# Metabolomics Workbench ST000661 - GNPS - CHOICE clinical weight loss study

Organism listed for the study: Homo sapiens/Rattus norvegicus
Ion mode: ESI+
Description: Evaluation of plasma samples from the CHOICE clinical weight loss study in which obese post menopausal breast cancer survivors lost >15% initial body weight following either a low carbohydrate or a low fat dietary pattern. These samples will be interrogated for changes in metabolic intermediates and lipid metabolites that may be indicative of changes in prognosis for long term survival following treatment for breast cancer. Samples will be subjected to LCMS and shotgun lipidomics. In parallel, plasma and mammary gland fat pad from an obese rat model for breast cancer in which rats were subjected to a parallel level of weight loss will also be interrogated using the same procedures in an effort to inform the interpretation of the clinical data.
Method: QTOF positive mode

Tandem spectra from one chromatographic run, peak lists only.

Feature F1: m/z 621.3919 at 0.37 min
#m/z,norm. int.
87.0463,22
89.0609,126
124.0811,31
131.0699,23
133.0858,153
177.1121,126
199.1263,24
219.1208,29
221.1362,64
243.1499,23
265.1651,21
267.1725,32
293.0753,22
353.2185,29
374.9918,36
397.2374,23
441.2626,37
457.0750,48
539.0981,26
539.2949,31
547.3255,23
561.1050,27
561.2838,23
568.8582,30
604.3622,41
612.8812,173
613.3391,42
621.3945,1000

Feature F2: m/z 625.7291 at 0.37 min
#m/z,norm. int.
87.0458,41
89.0616,133
133.0857,232
155.0980,30
177.1121,137
199.1263,51
219.1269,29
221.1371,101
243.1491,42
245.1332,25
265.1684,49
267.1738,57
309.1943,41
311.2129,24
353.2183,32
397.2367,35
605.3824,36
613.3222,29
614.3806,29
620.0549,268
625.7325,1000

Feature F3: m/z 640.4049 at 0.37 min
#m/z,norm. int.
87.0455,32
89.0608,118
117.0927,32
131.0703,26
133.0853,206
155.0980,37
177.1110,203
221.1382,87
243.1491,46
265.1636,26
309.1921,36
394.0881,41
397.2455,25
415.2799,26
482.2632,29
498.1372,29
558.2501,26
622.2288,32
629.0508,22
629.0986,33
631.6433,27
631.8879,22
634.7316,252
635.3926,41
635.8814,35
636.1227,22
640.4029,1000

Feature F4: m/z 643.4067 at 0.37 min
#m/z,norm. int.
89.0620,73
131.0693,18
133.0864,130
177.1120,94
217.0872,17
221.1376,52
233.0809,20
267.1741,26
314.9932,15
397.0484,40
479.0858,16
479.1575,16
561.1669,21
561.2170,20
561.2482,255
582.8678,18
583.0408,30
583.2330,46
583.2601,33
616.0115,34
626.4029,20
634.8945,250
637.7134,22
639.0995,28
641.1552,28
641.3099,28
641.3547,27
643.4075,1000

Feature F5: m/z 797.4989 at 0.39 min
#m/z,norm. int.
87.0455,17
89.0601,31
133.0854,63
177.1124,46
199.1287,14
221.1355,21
265.1662,12
267.1723,10
411.9536,10
529.3155,11
715.3511,48
737.1595,25
764.7256,10
765.9861,10
776.9300,20
779.6287,10
780.4540,40
788.9904,66
791.3447,14
794.5970,10
794.7013,14
794.8107,10
794.8448,31
794.8862,10
794.9607,10
795.0422,14
795.3775,14
797.4971,1000

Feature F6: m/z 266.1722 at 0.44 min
#m/z,norm. int.
59.0646,11
59.0732,11
79.0731,9
81.0331,34
95.0616,10
97.0636,10
98.0998,12
119.0499,15
122.0614,23
124.0770,21
125.0953,12
136.0748,28
152.1070,19
164.0717,18
166.0834,18
172.1182,18
178.1166,14
206.0835,47
206.1493,10
224.1051,16
224.1189,10
230.1593,24
231.1612,66
248.1258,22
248.1644,90
249.1300,33
249.2043,25
266.1738,1000

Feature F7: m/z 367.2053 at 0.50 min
#m/z,norm. int.
59.0577,63
127.0895,35
160.9925,26
195.0417,107
203.0677,58
247.1774,64
248.2175,16
284.2007,284
284.2191,52
307.1230,135
307.1505,72
307.1693,72
310.2155,108
314.2626,18
324.2377,83
326.1753,37
349.1429,29
349.1561,38
349.2325,38
349.2602,19
350.2746,38
367.2078,1000

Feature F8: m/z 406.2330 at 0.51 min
#m/z,norm. int.
82.0679,43
93.0714,41
105.0712,215
106.0773,121
116.9693,278
121.0642,136
122.0692,93
129.0603,60
134.9774,92
152.9936,52
168.1408,41
195.0362,1000
196.0408,44
212.1196,77
212.1630,656
268.1288,69
269.1306,69
286.1152,53
331.1235,77
346.1512,157
365.1610,81
371.2547,81
387.9533,62
388.1726,177
388.1890,104
388.2228,62
388.2423,166
389.1852,716

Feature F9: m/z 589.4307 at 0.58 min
#m/z,norm. int.
154.1227,253
155.1061,26
155.1214,12
172.1339,16
195.0347,23
196.1684,48
201.0376,10
213.1947,11
214.1505,23
214.1796,1000
376.2592,189
529.2242,10
571.4227,18
587.5687,11
589.4328,627

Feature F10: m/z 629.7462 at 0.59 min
#m/z,norm. int.
57.0751,19
89.0613,58
102.0685,14
133.0858,107
147.0820,20
175.0969,14
177.1106,65
191.1098,14
193.1326,22
199.1252,27
219.1287,17
221.1409,54
233.1881,44
237.1558,16
252.1939,20
253.2022,20
254.2009,24
254.2320,14
265.1718,14
277.2145,73
309.1961,16
321.2438,19
323.7278,28
353.2169,15
376.2616,18
397.9668,28
624.0739,163
629.7479,1000

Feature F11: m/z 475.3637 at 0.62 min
#m/z,norm. int.
100.1142,76
292.1996,17
302.1891,17
325.1476,13
337.1476,14
355.1539,32
358.2456,14
376.2591,777
397.1792,49
414.1936,15
415.2084,131
415.2303,10
433.2125,51
434.1865,30
457.2181,11
473.7861,21
475.3641,1000

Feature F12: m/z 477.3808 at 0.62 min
#m/z,norm. int.
59.0645,15
101.1095,15
102.0870,5
102.0948,15
102.1288,381
133.0868,17
147.0449,12
148.0696,12
195.0324,42
222.1426,7
224.1676,22
255.2006,16
300.2042,9
339.1658,9
376.2611,316
377.2693,29
378.2645,10
399.1925,40
417.1789,10
435.2083,41
460.2911,122
477.3775,1000

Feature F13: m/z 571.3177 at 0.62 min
#m/z,norm. int.
57.0743,10
89.0621,19
116.9679,147
117.9711,20
121.0646,12
133.0867,34
134.9773,27
152.9883,16
177.1124,19
195.0354,1000
195.1851,12
196.0387,287
233.1902,15
277.2180,24
309.1913,10
377.2625,23
565.3704,44
565.7060,42
569.2296,12

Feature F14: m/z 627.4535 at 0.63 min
#m/z,norm. int.
59.0629,15
59.0727,18
98.0598,19
133.0876,33
153.1425,18
177.1141,42
195.0344,13
208.1818,21
234.1849,173
234.2023,65
251.1839,23
251.2074,30
252.1949,1000
252.2582,61
376.2545,145
433.2521,30
479.2240,42
567.2860,11
600.7159,45
600.7263,71
609.2384,12
609.4244,184
618.9070,36

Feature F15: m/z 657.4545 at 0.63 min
#m/z,norm. int.
73.0313,10
80.0469,28
89.0613,51
115.0727,25
122.0592,47
124.0802,17
133.0853,52
177.1086,93
182.1172,254
190.1561,32
199.1266,44
222.1474,35
282.2041,954
282.2313,139
376.2505,30
376.2649,75
469.7433,50
595.1775,19
597.1780,85
597.2027,19
616.1711,96
622.2682,39
639.1537,20
640.3597,59
652.4025,59
657.4545,1000

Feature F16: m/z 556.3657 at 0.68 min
#m/z,norm. int.
57.0735,35
87.0460,25
89.0611,71
121.0649,46
131.0717,23
133.0849,128
155.1003,24
165.0917,28
175.1064,25
177.1132,58
181.1688,96
221.1379,23
233.1863,41
259.2164,25
265.1664,35
277.2114,55
321.2398,24
398.2408,46
485.2837,27
496.2067,27
497.1562,72
503.2908,23
513.3227,70
515.1475,27
515.2248,27
521.2555,41
550.6960,307
556.3699,1000

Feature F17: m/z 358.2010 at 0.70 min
#m/z,norm. int.
79.0568,8
98.9769,54
105.0716,9
121.0414,10
133.0665,10
135.0796,137
154.9344,11
161.0962,138
191.1059,644
193.0940,25
198.1704,13
222.1044,27
225.1181,27
256.9642,321
256.9906,25
257.0048,15
274.9725,44
281.1568,99
317.0265,24
323.1934,16
323.2543,57
341.0971,29
341.2800,17
342.1927,17
346.1586,8
358.2000,1000

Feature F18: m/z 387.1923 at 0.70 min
#m/z,norm. int.
71.0528,15
83.0507,21
101.0607,11
105.0689,11
147.1157,10
175.0146,378
195.0353,25
227.0476,20
231.0780,62
267.1269,12
275.0657,96
330.0906,23
331.1303,1000
387.1921,892

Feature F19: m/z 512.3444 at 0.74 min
#m/z,norm. int.
57.0793,51
102.0693,11
121.0748,37
133.0880,118
147.0814,41
181.0231,46
195.0339,188
196.0347,48
217.0144,117
218.0244,17
221.1389,17
313.1181,20
317.2037,40
318.2100,186
318.2310,61
369.1877,152
391.0292,67
439.1302,268
477.1018,244
495.1912,1000
512.3372,231

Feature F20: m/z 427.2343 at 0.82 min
#m/z,norm. int.
59.0641,424
59.0752,102
195.0358,35
217.0194,75
232.9863,19
233.2006,77
281.9727,43
303.0000,66
365.1894,73
409.0843,231
427.2369,1000

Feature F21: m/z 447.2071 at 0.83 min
#m/z,norm. int.
147.1111,6
165.0314,102
175.0159,6
195.0347,70
241.0590,65
297.1319,24
331.1351,25
353.1880,131
353.2018,26
387.1911,37
391.1022,9
391.1446,161
391.1628,83
447.2047,1000

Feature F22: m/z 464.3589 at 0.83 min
#m/z,norm. int.
89.0641,19
95.0908,19
121.0997,38
133.0874,26
135.1172,70
147.1137,24
149.1331,24
151.0986,30
153.1263,12
165.0314,43
191.1783,135
195.1224,70
239.1454,146
253.2134,24
297.1198,49
297.1307,25
340.2857,82
353.1902,184
391.1064,39
391.1443,73
447.1210,31
447.2034,1000
447.2657,42
464.3580,255

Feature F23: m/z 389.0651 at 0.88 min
#m/z,norm. int.
114.9525,10
116.9685,364
134.9784,51
152.9899,26
195.0362,1000
329.0058,15
371.0559,185
389.0661,57

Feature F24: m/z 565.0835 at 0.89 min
#m/z,norm. int.
116.9681,26
161.0311,11
195.0367,253
268.9509,33
294.9999,18
310.9956,52
329.0087,122
353.0464,21
369.8878,14
371.0543,1000

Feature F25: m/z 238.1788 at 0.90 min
#m/z,norm. int.
55.0624,19
56.9029,34
57.0747,562
84.0835,23
91.0549,24
116.9686,96
117.9717,98
119.0882,80
121.0667,53
125.0636,21
129.0695,33
134.9805,15
137.0604,130
137.0762,30
137.0951,94
147.0804,65
149.1315,110
151.0753,243
163.0770,33
165.0911,787
171.0514,17
193.1579,27
195.0364,62
196.0341,49
196.0476,54
196.1078,27
196.1404,18
221.1545,1000

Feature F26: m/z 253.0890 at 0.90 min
#m/z,norm. int.
59.0643,415
88.9386,36
95.0876,18
97.1068,11
114.9542,25
116.9680,693
121.1025,15
134.9796,59
137.1336,11
141.0922,23
152.9890,31
153.1243,14
179.1088,15
195.0361,1000
197.1116,15
209.1867,22
211.1499,18
217.1982,20
221.1152,10
235.2188,23
253.0899,73

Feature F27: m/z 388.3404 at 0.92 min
#m/z,norm. int.
59.0615,64
95.0869,26
97.1054,68
109.1004,29
129.0585,79
133.1019,24
161.1499,35
163.0760,636
175.0148,220
195.0356,135
198.1845,78
214.1830,101
241.1906,193
251.1954,66
299.2761,36
315.1335,637
328.0847,150
335.2989,733
343.1538,103
352.3250,403
353.2999,78
370.0399,107
371.1963,1000
371.2348,213
371.3217,53
388.3396,382

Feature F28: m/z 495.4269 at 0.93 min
#m/z,norm. int.
59.0628,141
59.0706,26
89.0640,53
133.0821,77
165.0922,79
175.0195,15
177.1121,44
195.0317,31
240.2349,78
243.1497,52
268.2234,36
333.1355,91
384.3275,22
430.7641,185
435.1662,70
435.1958,70
437.3753,268
453.1848,450
477.2626,97
477.3026,97
486.8290,154
495.4301,1000

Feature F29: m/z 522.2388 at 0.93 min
#m/z,norm. int.
260.9938,58
337.0252,107
393.0869,398
447.7439,12
449.1497,1000
466.1732,24
505.2161,75
522.2410,113

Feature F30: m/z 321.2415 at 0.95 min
#m/z,norm. int.
84.0832,28
91.0542,15
119.0874,17
135.1146,18
143.0888,27
145.1003,28
161.0946,14
171.1138,20
189.1255,21
195.0387,16
205.1562,11
239.1313,1000
257.1435,155
257.1519,24
280.1550,57
298.1682,53
303.1358,27
303.1996,27
303.2291,66
303.2537,53
321.2403,719

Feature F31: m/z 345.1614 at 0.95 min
#m/z,norm. int.
77.0398,70
77.0533,16
105.0342,225
106.0377,276
107.0387,204
163.0751,788
164.0770,1000
165.0808,880
212.1623,104
309.2183,47
328.0735,392
345.1595,33

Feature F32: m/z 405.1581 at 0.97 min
#m/z,norm. int.
57.0758,25
83.0496,31
116.9650,49
119.0246,147
149.0254,27
166.0507,14
175.0128,344
195.0354,224
227.0480,85
293.0330,527
345.1097,21
349.0965,1000
370.2636,65
405.1588,985

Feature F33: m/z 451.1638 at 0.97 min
#m/z,norm. int.
147.0253,92
165.0352,49
175.0136,67
181.0172,102
275.0648,70
331.1304,619
339.0263,43
339.0406,35
377.0930,305
387.1948,267
390.9693,215
395.1044,798
433.1366,177
451.1630,1000

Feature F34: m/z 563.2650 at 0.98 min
#m/z,norm. int.
59.0638,190
59.0739,66
116.9660,10
195.0362,113
340.9322,34
369.0391,70
371.0552,59
395.0662,48
503.2448,14
563.2628,1000

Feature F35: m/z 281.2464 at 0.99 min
#m/z,norm. int.
67.0587,471
69.0738,120
81.0725,259
83.0847,66
84.0809,132
85.0441,199
98.9798,286
111.1209,379
121.1105,238
127.0894,81
145.1024,260
149.1342,439
165.1244,370
197.0998,303
197.1151,404
235.2428,552
239.1348,334
240.1397,446
263.2343,350
281.2478,1000

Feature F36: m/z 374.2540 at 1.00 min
#m/z,norm. int.
55.0561,157
69.0366,176
83.0534,457
85.0369,195
86.0369,49
87.0309,197
93.0698,102
111.0453,501
356.3160,100
357.2552,200
374.2585,1000

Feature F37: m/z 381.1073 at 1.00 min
#m/z,norm. int.
195.0343,162
239.1298,445
239.1438,60
260.9562,141
299.1531,201
321.1297,52
381.1089,1000

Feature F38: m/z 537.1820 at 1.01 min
#m/z,norm. int.
116.9681,125
152.9924,14
195.0355,1000
281.0544,19
477.1953,12
504.1114,26
537.1818,112

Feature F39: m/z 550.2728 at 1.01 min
#m/z,norm. int.
116.9706,133
134.9781,48
163.0726,52
221.0819,182
281.0497,137
369.1190,196
375.3382,79
390.9741,81
393.0912,243
449.1488,260
449.1738,477
494.1930,1000
494.2195,364

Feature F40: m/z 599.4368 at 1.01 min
#m/z,norm. int.
86.0980,50
118.0900,50
133.0650,35
195.0356,491
201.1234,130
215.1339,45
215.1497,101
219.1341,550
309.1982,54
314.2103,81
332.2151,167
363.3290,143
381.3099,60
464.3452,127
482.3494,290
482.3925,67
563.4051,72
563.9393,109
581.4294,294
599.4393,1000

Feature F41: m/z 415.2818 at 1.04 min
#m/z,norm. int.
59.0629,566
59.0793,97
116.9714,141
195.0331,271
217.0147,87
221.1382,147
239.0719,232
256.9669,197
257.0832,102
295.0050,109
301.1453,110
303.0880,269
325.2818,114
333.1372,87
337.2056,182
338.2176,116
341.1406,139
351.1452,89
355.0111,119
355.1129,447
374.1823,383
379.3023,216
397.1162,174
397.1392,276
397.2299,95
397.2538,158
397.2866,252
415.2828,1000

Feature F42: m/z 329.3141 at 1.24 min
#m/z,norm. int.
71.0921,12
189.0293,30
268.2640,1000
293.0005,13
294.2490,19
312.2442,46
329.3162,351

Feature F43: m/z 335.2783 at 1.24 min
#m/z,norm. int.
105.0680,37
133.0833,167
232.9969,165
233.9853,497
253.1522,230
256.9674,1000
256.9831,289
275.2552,120
293.0138,62
294.0069,835

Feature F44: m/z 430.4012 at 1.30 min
#m/z,norm. int.
59.0636,654
60.0651,14
85.0313,66
116.9675,58
366.3100,138
372.0559,69
389.1919,142
412.2870,658
430.3982,1000

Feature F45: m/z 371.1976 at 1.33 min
#m/z,norm. int.
83.0512,23
116.9683,518
129.0572,17
134.9756,17
134.9857,25
147.1221,36
159.0187,140
161.0263,25
184.8595,51
190.8894,28
195.0368,968
215.0834,188
229.0956,30
250.9731,32
267.0065,94
268.9490,97
268.9626,49
281.0448,34
285.0067,25
293.0059,26
295.0061,30
310.9968,193
315.1417,27
329.0104,274
353.0451,73
353.3226,19
355.0726,151
371.1982,1000

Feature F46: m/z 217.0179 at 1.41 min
#m/z,norm. int.
98.9734,16
155.0661,138
158.0126,60
199.0362,67
217.0173,1000

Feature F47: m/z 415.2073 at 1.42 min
#m/z,norm. int.
59.0615,8
116.9732,11
148.8853,25
195.0405,56
223.0108,40
301.1461,35
303.0869,47
303.0948,35
355.0413,13
355.1058,127
415.2099,1000

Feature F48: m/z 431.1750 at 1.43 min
#m/z,norm. int.
57.0722,18
116.9692,111
119.0845,8
121.1019,17
134.9802,29
147.0210,9
147.1172,54
161.0334,10
177.0209,10
195.0358,435
197.1392,38
205.0452,17
215.1384,34
215.1473,11
223.0512,99
237.0824,569
241.0612,12
243.0205,18
271.1990,19
271.2153,6
279.1171,20
281.1357,20
297.1304,20
319.0493,38
335.1802,155
375.1107,311
431.1739,1000

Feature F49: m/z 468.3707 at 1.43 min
#m/z,norm. int.
85.0285,71
89.0625,24
99.1201,20
133.0847,41
147.1160,6
148.8990,19
195.0355,29
274.2530,25
274.2735,388
283.1715,121
408.2385,10
427.1626,42
451.3598,27
451.3762,43
468.3690,1000

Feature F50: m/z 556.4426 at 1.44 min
#m/z,norm. int.
59.0534,49
133.0872,84
173.1544,6
177.1127,46
195.0326,20
196.1444,55
214.1421,148
214.1664,14
223.1773,15
275.1957,12
282.2765,161
282.3053,8
283.1758,8
343.3283,17
371.2288,128
371.2524,28
415.2641,20
455.1653,10
496.1831,22
539.4078,108
556.4464,1000

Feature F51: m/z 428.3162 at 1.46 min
#m/z,norm. int.
81.0708,13
120.0803,361
123.1169,14
131.0490,14
147.0808,20
166.0851,438
267.1628,1000
268.1634,13
285.1740,138
303.1755,36
308.1842,95
327.1879,226
327.2142,37
368.2457,55
382.3083,40
384.2629,32
410.3379,17
428.3142,513
